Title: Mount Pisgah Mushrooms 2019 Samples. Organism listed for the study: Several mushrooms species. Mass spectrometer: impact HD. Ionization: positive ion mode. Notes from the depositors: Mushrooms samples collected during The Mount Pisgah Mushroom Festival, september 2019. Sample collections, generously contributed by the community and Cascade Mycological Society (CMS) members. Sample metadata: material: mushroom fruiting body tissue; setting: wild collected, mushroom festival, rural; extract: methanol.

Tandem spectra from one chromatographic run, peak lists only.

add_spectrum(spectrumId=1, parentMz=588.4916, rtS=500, mz=[277.2050, 331.2139, 332.2233, 333.2281, 335.2457, 486.3891, 558.4822, 559.4855, 570.4827, 571.4948, 585.4467, 585.5057, 586.4473, 586.4915], intensity=[5, 100, 21, 10, 9, 10, 12, 5, 68, 23, 5, 4, 6, 7])

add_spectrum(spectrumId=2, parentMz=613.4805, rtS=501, mz=[331.2158, 332.2184, 333.2301, 334.2344, 613.4803], intensity=[66, 19, 15, 3, 100])

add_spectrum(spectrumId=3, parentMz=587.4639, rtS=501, mz=[109.0807, 191.1647, 277.2576, 289.2185, 304.2168, 331.2139, 332.2169, 333.2303, 335.2424, 336.2420, 486.3900, 558.4882, 559.4914, 570.4856, 571.4890, 584.4674, 584.5235, 585.4225, 585.4830, 587.4637], intensity=[3, 3, 3, 3, 3, 57, 17, 5, 4, 3, 5, 14, 8, 18, 6, 7, 5, 4, 9, 100])

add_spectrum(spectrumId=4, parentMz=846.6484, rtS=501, mz=[197.0617, 817.5936, 818.5902, 843.4460, 843.6417, 844.6443, 846.6476], intensity=[1, 1, 1, 1, 1, 1, 100])

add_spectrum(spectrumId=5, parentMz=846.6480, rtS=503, mz=[163.1285, 828.6301, 843.6055, 843.6570, 844.5559, 844.6303, 846.6481], intensity=[1, 1, 1, 1, 1, 1, 100])

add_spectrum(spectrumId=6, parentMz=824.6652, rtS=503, mz=[247.2263, 259.2293, 276.2553, 277.2587, 294.2665, 368.3428, 464.4020, 465.4152, 626.5889, 627.5902, 628.6036, 629.6016, 644.5966, 645.5975, 806.6542, 807.6547, 821.6270, 822.6458], intensity=[5, 30, 100, 32, 11, 14, 14, 7, 41, 18, 10, 6, 24, 9, 14, 6, 4, 6])

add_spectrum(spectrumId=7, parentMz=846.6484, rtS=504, mz=[205.1422, 251.1083, 493.2883, 568.4481, 817.5807, 843.6443, 844.6400, 846.6499], intensity=[1, 1, 1, 1, 2, 3, 2, 100])

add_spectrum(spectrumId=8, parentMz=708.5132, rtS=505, mz=[426.3294, 439.1980, 440.2026, 495.2619, 496.2660, 497.2738, 551.3251, 552.3328, 553.3294, 597.4987, 607.3917, 608.3940, 609.3958, 650.4352, 663.4526, 664.4569, 665.4604, 705.5453, 706.5421, 706.5895, 708.5160], intensity=[7, 15, 7, 80, 28, 6, 94, 30, 9, 4, 100, 42, 7, 5, 71, 34, 9, 11, 8, 7, 8])

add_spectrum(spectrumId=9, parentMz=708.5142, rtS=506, mz=[439.1956, 495.2633, 496.2697, 551.3271, 552.3326, 553.3301, 607.3919, 608.3936, 609.3962, 663.4543, 664.4584, 665.4657, 705.5513, 706.5372], intensity=[10, 83, 24, 89, 36, 7, 100, 46, 12, 74, 41, 9, 6, 5])

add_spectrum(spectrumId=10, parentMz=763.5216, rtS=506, mz=[101.0453, 102.0479, 102.1015, 104.0820, 483.3734, 500.3824, 760.5778, 761.5429, 761.6099], intensity=[100, 9, 5, 7, 6, 4, 9, 6, 10])

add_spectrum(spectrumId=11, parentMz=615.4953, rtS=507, mz=[113.0362, 139.0514, 173.0613, 235.1131, 243.1910, 246.2114, 282.2756, 321.2274, 331.2134, 332.2200, 333.2305, 334.2358, 335.2507, 336.2454, 337.1541, 355.2140, 581.4479, 612.4819, 612.5298, 613.3710, 613.4824, 613.5566, 615.4961], intensity=[4, 2, 3, 2, 2, 3, 2, 3, 28, 7, 34, 5, 6, 2, 2, 4, 3, 3, 4, 3, 47, 8, 100])

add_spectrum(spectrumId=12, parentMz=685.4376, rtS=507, mz=[609.4000, 685.4374], intensity=[1, 100])

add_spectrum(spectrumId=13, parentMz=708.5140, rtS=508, mz=[439.1970, 440.2007, 495.2626, 496.2661, 497.2722, 551.3270, 552.3307, 553.3321, 607.3908, 608.3938, 609.3994, 663.4555, 664.4590, 665.4567], intensity=[16, 5, 86, 30, 5, 100, 38, 8, 91, 38, 7, 72, 43, 10])

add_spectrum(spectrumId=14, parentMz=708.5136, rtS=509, mz=[439.1988, 495.2626, 496.2668, 497.2682, 551.3268, 552.3284, 553.3287, 607.3902, 608.3940, 609.3962, 663.4543, 664.4584, 665.4630], intensity=[15, 83, 24, 5, 100, 38, 8, 93, 46, 10, 81, 41, 10])

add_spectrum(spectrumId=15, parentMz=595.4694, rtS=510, mz=[303.2173, 315.2183, 316.2226, 593.5002], intensity=[13, 100, 19, 5])

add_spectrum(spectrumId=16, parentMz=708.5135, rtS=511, mz=[439.1990, 495.2625, 496.2657, 497.2666, 551.3264, 552.3294, 553.3329, 607.3902, 608.3932, 609.3984, 663.4536, 664.4560, 665.4601], intensity=[15, 87, 27, 6, 100, 40, 7, 94, 43, 10, 75, 40, 9])

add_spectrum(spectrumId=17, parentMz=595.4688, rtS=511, mz=[303.2188, 315.2182, 316.2209, 317.2214], intensity=[12, 100, 26, 4])

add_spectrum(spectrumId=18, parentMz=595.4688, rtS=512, mz=[303.2179, 315.2186, 316.2225], intensity=[18, 100, 18])

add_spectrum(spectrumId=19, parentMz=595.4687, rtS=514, mz=[303.2179, 315.2180, 316.2220], intensity=[18, 100, 23])

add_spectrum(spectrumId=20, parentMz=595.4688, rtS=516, mz=[303.2170, 315.2183, 316.2224], intensity=[16, 100, 26])

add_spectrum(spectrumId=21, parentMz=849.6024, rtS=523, mz=[189.0345, 353.1740, 424.3189, 571.4661, 776.5723, 790.6096, 817.5796, 818.5660, 819.5941, 845.6427, 845.6848, 846.6679, 847.5949, 849.6033], intensity=[3, 3, 3, 3, 3, 2, 10, 4, 7, 3, 3, 6, 8, 100])

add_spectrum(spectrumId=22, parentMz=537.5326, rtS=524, mz=[281.2827, 282.2664, 283.2687, 299.2939, 300.2967, 307.2520], intensity=[14, 100, 17, 20, 5, 5])

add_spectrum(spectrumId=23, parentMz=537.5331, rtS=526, mz=[281.2844, 282.2671, 283.2714, 284.2751, 299.2960, 300.2994, 307.2525, 535.4176, 537.5356], intensity=[16, 100, 24, 5, 28, 4, 10, 8, 7])

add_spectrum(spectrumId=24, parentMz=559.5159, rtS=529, mz=[279.2274, 526.3915, 556.4612, 557.4955, 559.5148], intensity=[4, 3, 5, 9, 100])

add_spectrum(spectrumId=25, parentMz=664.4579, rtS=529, mz=[136.0389, 137.0471, 321.2404, 383.3316, 396.2061, 405.3065, 420.2110, 438.2204, 495.2666, 552.3271, 661.4672, 661.5618, 662.4946, 664.4579], intensity=[9, 4, 3, 8, 3, 4, 3, 6, 7, 3, 3, 11, 7, 100])

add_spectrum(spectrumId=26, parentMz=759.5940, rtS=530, mz=[147.0611, 175.0166, 181.0636, 184.0563, 317.1923, 319.2134, 320.2211, 461.1866, 463.3507, 477.3240, 479.2908, 479.3469, 480.3424, 500.3906, 581.4531, 582.4548, 583.4581, 642.4819, 673.5535, 740.6036, 756.5431, 756.6322, 757.4848, 757.6121, 757.7062, 759.5946], intensity=[5, 8, 6, 5, 6, 56, 15, 5, 20, 5, 6, 54, 10, 7, 100, 39, 6, 6, 8, 5, 7, 5, 5, 26, 7, 27])

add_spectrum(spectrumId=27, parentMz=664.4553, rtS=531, mz=[136.0395, 137.0447, 175.0167, 251.1157, 383.3294, 384.3320, 385.2722, 387.2935, 389.3150, 396.2103, 438.2221, 551.3290, 661.3715, 661.4360, 661.4796, 661.5502, 662.5275, 662.5719, 664.4547], intensity=[16, 3, 3, 2, 3, 4, 5, 3, 3, 4, 5, 4, 3, 3, 3, 10, 7, 7, 100])

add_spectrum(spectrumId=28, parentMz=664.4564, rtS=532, mz=[136.0391, 137.0449, 153.1088, 233.1993, 269.1712, 383.3365, 389.3112, 396.2099, 397.2125, 438.2221, 439.2012, 439.2289, 447.2911, 495.2684, 529.3436, 603.3083, 647.5154, 661.3881, 661.4801, 661.5445, 662.5129, 662.5569, 664.4576], intensity=[8, 4, 2, 2, 3, 6, 2, 3, 3, 5, 2, 2, 3, 4, 2, 2, 2, 2, 3, 5, 4, 4, 100])

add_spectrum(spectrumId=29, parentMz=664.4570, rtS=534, mz=[136.0412, 137.0445, 279.2169, 323.1327, 352.2557, 383.3375, 387.3090, 396.2065, 438.2210, 495.2601, 661.4728, 661.5043, 661.5720, 662.4996, 664.4569], intensity=[5, 4, 2, 2, 2, 4, 2, 4, 4, 3, 2, 3, 2, 4, 100])

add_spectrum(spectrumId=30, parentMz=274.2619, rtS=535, mz=[88.0462, 106.0616, 256.2487, 274.2602], intensity=[10, 13, 17, 100])
